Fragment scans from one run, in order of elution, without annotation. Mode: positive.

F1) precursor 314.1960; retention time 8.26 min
54.9821 29
56.9360 5
80.9820 25
83.0550 5
85.0321 23
86.1070 7
91.0461 100
92.0350 51
99.0510 6
100.0111 5
120.0640 5
123.0601 9
126.1030 4
149.0170 44
149.9921 28
216.1380 14
225.0820 37
226.0360 4

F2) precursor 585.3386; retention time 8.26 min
81.0050 12
83.9990 16
102.1141 71
123.0640 43
166.0560 5
184.2260 57
202.0341 83
216.1080 100
284.2621 96
285.1391 5
298.0450 7
302.2000 9
328.1951 6
371.2550 81
381.1020 9
385.3200 52
397.3110 5
402.2910 18
449.2440 11
467.3740 16
485.4280 39
527.1411 6

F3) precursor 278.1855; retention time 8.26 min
56.9610 9
58.0271 33
59.9230 17
80.9520 26
97.0390 8
98.9910 9
115.0140 10
123.1130 29
141.9750 12
158.9360 17
161.9810 19
171.1400 10
202.1241 30
203.9720 88
206.0500 36
210.0930 17
216.1510 21
220.0291 8
222.0311 100
236.0831 12
258.1940 14
260.1420 11

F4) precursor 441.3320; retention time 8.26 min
80.9040 49
84.0670 9
99.0301 100
102.0461 78
119.0820 11
123.0820 42
140.1010 45
184.1190 40
193.1721 11
202.0301 20
216.0981 29
234.1930 9
284.7610 13
291.2570 9
301.1150 7
302.1570 12
315.1560 12
334.7071 28
341.2240 39
352.0771 42
367.2691 8
383.1880 9

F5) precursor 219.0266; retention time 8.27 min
77.0701 13
82.9420 13
95.0640 100
105.0490 15
141.0081 31

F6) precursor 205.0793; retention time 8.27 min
57.0070 5
80.9150 100
89.0741 4
90.9061 6
108.9920 5
147.0450 11
149.0190 8
163.0590 7
163.9810 17
164.9380 9
166.0090 48
189.0840 7

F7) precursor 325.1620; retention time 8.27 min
56.9500 22
62.9770 17
81.0390 100
83.0120 38
91.0090 22
97.1030 17
111.0901 17
120.9810 18
134.9670 25
140.9510 22
144.9671 24
149.0100 30
188.9830 74
193.1460 22
198.9951 22
204.8960 25
207.1150 33
219.1540 22
250.9010 16
256.9790 28
264.9081 31
267.0750 39

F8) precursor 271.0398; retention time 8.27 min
57.0470 5
57.9120 5
80.9950 16
82.9790 13
90.9500 7
102.0500 4
105.0181 46
116.9960 11
123.1520 6
135.0551 100
142.9731 5
145.0540 12
165.0051 4
203.0141 14
213.0530 7
220.9100 5
229.0141 6
242.8840 8

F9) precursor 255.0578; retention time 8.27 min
54.9540 5
56.9781 13
69.0061 9
80.9081 100
83.0150 9
84.9651 7
95.0781 6
97.1050 5
98.9390 5
114.0890 4
121.1400 4
123.0480 12
135.0600 10
137.0570 5
138.8440 5
147.0331 4
158.9771 7
181.1151 5
195.0940 6
197.0260 4
212.9950 5
237.1490 7

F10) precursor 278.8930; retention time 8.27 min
56.9630 12
60.9491 13
80.9591 44
82.9040 10
90.9820 10
142.9881 6
149.0491 100
220.9491 15

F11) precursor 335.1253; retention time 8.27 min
80.9510 57
82.9730 25
95.0630 13
97.1010 19
115.0650 17
122.0840 38
123.0881 28
135.0861 18
143.0200 16
150.0320 26
161.9720 36
164.0111 28
182.1380 19
200.0441 49
202.1260 14
203.1801 19
210.1610 100
212.8651 13
222.8630 14
268.0621 17
275.7291 16
278.0301 16

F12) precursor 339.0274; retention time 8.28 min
64.9130 7
80.9541 32
82.9361 28
91.0750 48
105.0120 32
123.1200 7
135.0170 100
142.9500 11
144.9391 23
158.8880 20
172.8870 28
184.0991 5
202.9910 85
213.0260 8
220.9530 18
222.9901 17
225.0020 8
242.8651 17
244.9150 8
270.9481 35
279.0220 7
292.9220 7

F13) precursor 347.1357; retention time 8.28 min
80.8941 100
83.0050 36
90.9501 52
103.0760 24
105.0150 15
123.1170 24
124.1100 15
142.9190 28
158.9601 15
189.0500 14
202.0190 9
206.0870 11
210.9660 20
220.9310 23
224.0550 35
230.9190 20
246.1870 23
247.0770 38
279.0041 15
286.9910 20
289.0951 21
329.0760 12

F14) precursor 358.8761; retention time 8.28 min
80.9830 68
82.8901 25
91.0080 25
96.8690 52
99.1000 100
100.0710 39
102.1050 20
105.0190 53
123.0721 25
174.9390 18
222.9280 54
231.0450 17
232.7951 22
241.0370 25
242.9100 43
259.2891 16
270.8740 17
291.0230 23
298.9050 26
300.9780 94
304.9791 17
340.9900 17

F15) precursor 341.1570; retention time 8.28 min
73.0011 85
80.8950 37
82.9530 13
91.1060 98
99.0530 100
105.0731 16
123.0730 17
144.9191 15
146.9171 15
164.9430 13
183.1260 11
204.9980 25
209.0210 16
220.9590 11
222.9310 21
224.8970 11
242.9980 11
244.8130 18
272.9760 42
280.9900 10
323.0830 14
324.9771 33

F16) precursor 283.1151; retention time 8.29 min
54.9240 10
88.1190 38
142.0780 100

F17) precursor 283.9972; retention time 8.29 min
80.9520 100
84.0701 6
90.9280 32
99.0750 5
123.0400 5
144.0320 4
148.9691 8
158.9530 5
202.0800 5
217.0620 4
268.8800 4

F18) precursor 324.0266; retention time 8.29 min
56.9150 13
58.9261 15
81.0201 58
83.0061 9
83.9850 23
94.9861 9
115.0570 8
120.0040 48
123.0720 33
136.0570 9
143.0410 11
144.9881 33
149.8740 13
163.9971 100
165.0730 8
184.1141 18
201.8680 33
202.2361 19
214.1020 8
249.8751 8
300.1041 14
306.0480 10

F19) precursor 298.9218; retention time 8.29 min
82.9100 4
91.0201 6
104.9930 19
117.0900 7
123.0730 5
135.0740 7
162.9880 12
163.9621 4
164.9700 17
170.9561 4
172.9250 4
240.7570 6
241.1241 5
281.1400 100

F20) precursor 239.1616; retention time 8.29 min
57.0571 24
64.8960 18
72.9800 39
81.0320 27
83.0160 13
89.0970 60
91.0700 71
95.0510 16
105.0640 31
108.9270 19
111.0110 12
119.0980 20
121.0650 16
123.0980 33
132.9931 13
137.0430 12
163.0740 17
164.9830 19
179.0771 14
193.0201 16
197.0131 20
221.1241 100

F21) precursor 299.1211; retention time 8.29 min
56.9600 6
80.9710 15
83.0150 6
91.0250 7
104.9631 20
116.9850 12
123.0800 5
135.0551 5
162.9111 14
163.9651 5
165.1051 18
230.9780 7
240.8830 9
281.1060 100
283.0360 4

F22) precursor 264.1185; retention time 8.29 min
57.9740 6
102.1030 6
123.1630 4
144.1600 4
166.0660 4
202.0730 4
204.0290 50
206.1030 6
221.1030 5
222.0441 100
247.1380 4

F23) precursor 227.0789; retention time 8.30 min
54.9431 21
83.0751 11
90.9570 100

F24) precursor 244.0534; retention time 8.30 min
54.9561 59
56.9970 16
69.0020 16
73.0051 17
81.0960 13
83.1141 74
84.9051 73
86.9710 36
101.0560 11
102.0741 41
102.9730 27
104.1021 38
107.9290 12
112.0060 12
123.0831 17
144.0271 100
159.9620 20
164.0730 38
169.9960 11
176.0570 11
202.0731 11
226.0560 27

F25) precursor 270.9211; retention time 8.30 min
57.0121 5
80.9990 14
88.0761 4
90.9380 7
97.0180 4
104.9980 62
116.9670 8
123.1230 10
135.0011 100
142.9881 5
145.0161 7
164.9470 5
197.0181 6
202.2050 5
203.0260 10
213.0661 6
220.9270 8
228.9131 4
242.9111 12
253.0400 6

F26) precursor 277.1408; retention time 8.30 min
56.8890 13
64.9280 6
80.9581 100
82.9501 89
90.9481 27
97.0090 6
123.1440 8
132.9651 7
140.8780 36
149.0540 8
156.9710 14
159.0260 19
160.9570 11
162.8071 6
175.0260 5
208.9571 6
217.0870 13
218.9361 13
221.0841 12
235.1270 41
259.0800 7
277.1440 69

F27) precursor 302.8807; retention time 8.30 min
64.9891 13
80.9600 18
83.0030 7
90.9951 31
98.9520 26
102.0710 31
123.0360 11
124.0260 8
135.0181 8
166.9330 43
174.9960 9
176.9600 24
185.1450 10
202.1540 12
203.1241 10
206.9771 10
234.7500 10
235.0930 15
242.9590 31
244.8401 100
262.9580 9
284.9970 16

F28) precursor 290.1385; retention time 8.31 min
56.9690 11
80.9850 60
84.0490 17
85.0180 13
90.9590 16
95.0610 10
99.0960 16
102.0540 62
105.1200 10
123.1301 63
143.0401 37
144.9920 41
148.0941 25
149.0620 15
164.0010 19
165.9741 13
167.0481 14
168.0630 100
169.0011 13
184.1600 15
202.0961 90
243.2350 12

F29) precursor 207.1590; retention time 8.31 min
72.9890 4
80.8740 100
89.0100 4
90.9520 5
95.0500 5
123.0360 9
147.0360 7
149.0190 6
161.0010 5
162.9411 7
163.9740 21
165.0090 10
165.9931 50
188.9980 6

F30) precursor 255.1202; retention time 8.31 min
56.9720 15
68.9650 8
71.0060 6
80.8891 100
83.0181 10
85.0940 7
93.0411 5
95.0710 9
97.0680 7
98.9410 8
118.9940 5
121.0870 5
123.0250 11
128.8440 6
133.1060 5
134.9980 12
138.9021 7
158.8781 8
175.0421 5
196.8710 6
198.9600 5
237.1080 5

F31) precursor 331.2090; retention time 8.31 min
80.8911 100
84.1121 14
90.9770 17
98.9930 20
123.0691 55
134.9240 69
142.9980 39
148.9721 22
159.1290 34
166.9210 21
188.9761 25
196.9341 30
202.0570 53
202.9191 15
205.0150 15
208.8720 25
216.1490 65
217.0980 35
219.0641 17
245.0940 24
272.8080 26
304.7680 20

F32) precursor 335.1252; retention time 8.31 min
80.9291 100
82.9240 48
87.0600 9
90.9000 20
123.0790 15
132.9760 13
135.0160 8
142.9390 21
161.0121 10
163.1040 6
193.0381 15
200.8710 11
202.0650 8
208.9001 12
210.8811 9
216.9660 12
218.9420 8
220.9921 16
231.0341 22
269.0280 8
277.1111 11
278.9290 22

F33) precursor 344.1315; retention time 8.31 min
80.9670 14
82.9960 6
86.0800 11
91.0240 8
102.1060 7
123.1180 20
133.0750 6
143.1190 6
144.1010 22
145.0531 4
149.9240 5
164.0120 9
168.1361 4
202.2001 7
203.0271 100
204.0350 4
216.1040 6
226.0520 11
255.9490 6
326.3000 4
327.1350 6

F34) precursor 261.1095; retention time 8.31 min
80.9970 100
82.9160 10
123.1171 4
134.9471 60
144.9450 5
176.9281 6
201.0130 5
202.8630 5
203.2080 4
242.9970 6

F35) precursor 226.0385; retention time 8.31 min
54.9170 69
68.9430 5
79.0150 9
81.0441 26
97.1151 4
98.9890 5
104.9601 100
117.0480 9
147.0060 8
165.0491 5
207.0811 4

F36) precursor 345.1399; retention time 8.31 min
80.8801 43
82.9670 34
90.9971 29
102.0810 12
105.0510 6
123.0980 9
137.0540 5
140.9620 5
148.9670 4
158.9301 8
188.9801 11
204.0800 34
208.9641 8
217.0600 7
218.9520 7
222.0390 100
224.8470 4
271.0790 6
276.8930 4
286.9911 13

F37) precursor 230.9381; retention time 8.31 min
62.9151 17
64.9031 100
80.8690 55
83.0190 16
84.9460 13
90.9930 13
93.0250 14
105.0080 87
119.0630 18
121.0240 21
147.1191 14
157.0890 13
161.0190 13
162.9590 28
170.9270 16
173.0451 15
175.1931 20
185.0740 27
189.2301 17
202.9680 14
212.7710 14
213.1170 13

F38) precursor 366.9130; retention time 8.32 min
58.9530 9
80.9520 46
83.0050 13
84.9280 15
90.9971 23
104.9660 44
135.0050 18
158.9880 9
162.9780 11
172.9200 9
191.0531 27
203.0090 19
226.0300 52
231.1560 7
240.8790 26
243.9561 100
248.7950 16
249.1461 19
250.8490 9
270.9910 17
298.8791 15
307.1530 8

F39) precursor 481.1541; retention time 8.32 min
80.9581 62
82.9260 38
90.9870 60
134.8971 20
158.9200 52
164.8840 62
208.8710 44
216.8851 96
218.8260 100
226.7771 29
227.1060 19
230.9310 19
246.9680 17
249.0330 21
276.9370 20
284.8441 16
286.9160 26
298.7631 17
300.8570 25
344.9960 44
363.0050 22
364.7570 20

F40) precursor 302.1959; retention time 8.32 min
58.0451 17
81.0311 27
82.9451 12
85.0920 13
90.9490 42
98.9270 27
102.1320 100
103.1261 46
123.0970 30
124.0711 26
166.9000 44
175.0930 17
177.0260 29
188.9830 19
191.0220 19
202.1000 12
203.1330 31
206.9830 14
234.9430 28
242.9090 29
244.9120 90
285.1630 18

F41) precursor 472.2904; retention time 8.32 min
81.0030 14
82.9620 10
100.9940 15
102.1110 66
103.1411 16
123.1661 52
124.1230 11
159.1031 10
164.9190 11
175.1350 8
176.0500 11
184.1170 13
201.1511 8
210.0431 12
216.1510 100
250.0071 11
258.1490 92
284.1140 10
298.1960 8
332.3621 8
371.1860 12
372.1890 36

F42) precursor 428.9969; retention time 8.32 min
73.0550 23
80.9810 44
91.0340 47
99.0431 100
105.0340 53
135.0240 20
143.0770 22
166.9800 30
172.8840 32
191.0080 20
208.8970 27
224.9411 25
234.9500 23
240.9980 65
242.9750 22
244.9710 21
249.0630 27
293.0430 34
302.9481 27
308.9810 23
341.1100 20
358.9530 90

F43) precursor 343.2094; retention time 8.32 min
80.9581 11
83.0090 4
86.0470 11
102.0820 6
123.1280 17
133.0720 4
144.1020 21
158.9590 5
163.9391 11
175.9681 4
203.0710 100
204.0460 4
216.0720 6
220.0331 5
225.9450 4
327.0921 5

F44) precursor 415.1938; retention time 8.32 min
73.0490 17
81.0220 28
82.9270 15
90.9660 44
119.0640 98
123.0760 18
132.9570 9
134.9470 9
142.9541 100
158.9621 13
210.9710 11
218.7800 9
220.9150 41
226.8900 9
234.9871 10
255.0021 9
278.9720 27
288.8110 17
289.1870 11
299.1220 9
345.0300 30
356.9750 10

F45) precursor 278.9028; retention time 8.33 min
57.0021 15
60.8910 7
80.9721 41
82.9461 10
90.9221 9
143.0480 5
148.9960 100
220.9801 15

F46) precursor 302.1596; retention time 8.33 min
54.9590 5
56.9311 7
57.9400 27
61.9891 17
81.0011 22
84.0560 10
85.0920 9
86.0960 10
95.1150 7
99.0331 45
101.0750 6
123.0561 100
144.9930 17
162.0030 19
170.0391 7
176.0500 24
184.1451 5
202.0740 61
213.0590 7
242.0100 5
243.9420 5
284.2020 5

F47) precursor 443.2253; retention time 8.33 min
72.9390 11
82.9731 10
90.9901 15
102.0670 16
123.1570 19
133.0611 12
142.9290 14
149.0600 21
167.1001 14
170.8100 11
191.0350 17
202.1090 9
221.0890 50
239.0350 72
249.0150 28
299.0470 15
307.0050 9
343.0950 13
355.0820 11
383.1611 10
385.1570 9
443.2220 100

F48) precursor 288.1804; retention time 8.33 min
57.9271 13
72.0480 14
74.0260 100
80.8880 15
82.9971 20
85.0110 46
99.0621 10
100.1250 17
107.9810 12
123.0760 22
135.0320 14
145.0880 8
147.0450 82
149.0640 9
156.1160 15
159.9920 10
162.0360 53
165.1190 56
176.0441 10
219.9841 10
229.0390 10
270.0400 11

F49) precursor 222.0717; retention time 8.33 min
72.9980 25
74.0410 17
91.0280 32
92.0600 16
100.0611 4
165.9341 7
204.0721 100

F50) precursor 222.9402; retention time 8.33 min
72.9891 21
75.0070 9
82.9420 4
91.0500 23
93.0591 9
95.0370 6
96.9820 6
148.9731 100
163.0211 6
177.0820 9
205.0170 17
208.9880 8

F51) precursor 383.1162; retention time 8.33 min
80.8981 11
82.8830 5
134.9640 12
189.0160 6
203.0240 100
216.0560 6
242.0440 12
247.0201 5
267.0310 6
314.7770 4
315.1870 5
324.9830 7
342.8830 5

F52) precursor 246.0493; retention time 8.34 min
62.0600 24
68.9490 18
72.9600 27
81.0290 11
83.0870 11
84.1191 51
85.0100 25
88.0090 11
99.0520 50
101.0210 44
101.9930 100
106.0441 16
111.0031 11
119.9940 17
123.0900 15
144.9520 14
146.0411 32
161.9411 11
164.1110 68
189.0630 39
202.1070 12
204.0140 25

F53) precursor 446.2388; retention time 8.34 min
73.0520 27
80.9840 10
91.0591 22
92.0520 9
99.0571 100
102.0530 24
123.0581 15
145.0640 11
148.9621 17
149.9030 10
166.8870 16
202.2120 8
203.0880 15
204.0480 16
205.0210 9
224.9861 8
225.9621 9
246.0370 15
342.0410 13
358.9070 12
359.2350 10
360.0200 81

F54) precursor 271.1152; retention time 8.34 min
57.0570 7
80.9420 19
82.9200 10
90.9940 6
104.8921 52
117.0100 10
123.1310 7
134.9411 100
143.0361 5
144.9301 11
164.9820 6
197.0710 4
202.0791 4
202.9970 11
220.9771 8
229.0011 4
242.9200 9
253.1630 5

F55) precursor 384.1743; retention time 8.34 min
58.9900 6
81.0050 5
83.0090 4
102.1350 5
123.0920 7
158.0630 11
159.0360 4
184.1380 9
202.1090 5
202.9860 17
204.0630 13
209.9440 10
220.9710 5
253.0871 100
279.0641 18
284.1940 5
315.9950 5

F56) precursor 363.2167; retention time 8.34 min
57.0440 5
90.9390 100
121.0781 7
123.0731 5
148.9861 12
158.8931 66
226.9540 15
267.0760 4
327.1631 5

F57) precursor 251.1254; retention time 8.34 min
56.9851 14
59.0051 100
64.9711 4
80.9680 9
82.9870 6
84.0321 4
85.0701 4
95.1060 9
98.9740 24
102.0721 4
109.0780 4
119.9820 8
123.0780 6
133.0090 4
135.0051 27
149.0461 24
152.9950 5
174.9900 5
191.1150 21
193.0420 6
222.9760 7
233.1900 6

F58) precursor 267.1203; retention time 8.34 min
56.9370 14
64.9620 5
80.9621 100
91.0370 9
94.9941 7
98.9990 12
109.0400 11
123.0471 11
133.1280 12
140.8730 16
148.9410 16
151.1430 6
179.0440 6
189.0330 8
190.9970 5
193.0910 5
198.9801 8
207.1380 5
209.1110 14
220.9940 6
225.1420 16
248.9910 7

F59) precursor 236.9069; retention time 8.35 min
56.9480 32
58.9170 39
90.9030 77
95.1111 31
96.0640 35
105.0271 26
109.0110 32
111.1470 28
121.1120 32
137.0410 37
141.0170 39
146.0390 29
148.9811 25
159.1040 32
164.9431 33
172.9721 27
177.0620 36
179.0370 45
191.1110 74
209.1450 25
219.1010 46
220.0320 100

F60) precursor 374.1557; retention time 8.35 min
73.0130 6
80.9570 7
91.0880 12
92.0581 3
120.0830 5
123.0201 8
147.9950 10
160.1720 4
164.1050 3
176.0401 64
177.0451 4
210.1860 6
233.0710 9
234.2190 3
247.9820 3
287.0250 5
287.8210 4
288.2440 5
315.8820 5
356.2410 7
358.1170 4
374.1540 100

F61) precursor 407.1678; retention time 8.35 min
80.9670 17
82.9980 15
91.0201 15
99.1270 7
102.0691 7
135.0260 100
144.8870 12
202.9510 44
226.9850 12
230.9310 13
240.8361 7
245.0021 6
270.9920 42
278.8311 8
286.9870 12
288.9830 15
291.0370 7
292.9630 11
338.9951 17
348.8640 8
349.2820 8
389.1910 7

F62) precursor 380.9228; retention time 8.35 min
80.9550 100
82.9830 61
90.9440 13
123.1270 21
135.0060 36
143.1190 19
144.9081 12
176.9920 26
196.8840 24
202.1330 12
206.8600 15
216.1150 17
244.9250 61
254.9061 24
263.0970 11
265.0660 21
300.9691 15
312.7730 18
313.1300 18
321.1291 15
323.0020 51
363.0860 11

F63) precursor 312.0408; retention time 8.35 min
73.0001 19
74.0121 6
80.9171 8
90.9950 27
107.8870 15
134.0200 13
163.9421 10
176.0081 100
190.0061 9
194.0600 6
195.1341 8
217.9880 16
221.1010 21
222.0421 56
225.0540 16
225.9060 19
226.2791 9
239.1000 22
240.0000 68
263.8910 13
264.2360 22
293.9951 6

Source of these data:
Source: Homo sapiens
MS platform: Orbitrap Eclipse
Run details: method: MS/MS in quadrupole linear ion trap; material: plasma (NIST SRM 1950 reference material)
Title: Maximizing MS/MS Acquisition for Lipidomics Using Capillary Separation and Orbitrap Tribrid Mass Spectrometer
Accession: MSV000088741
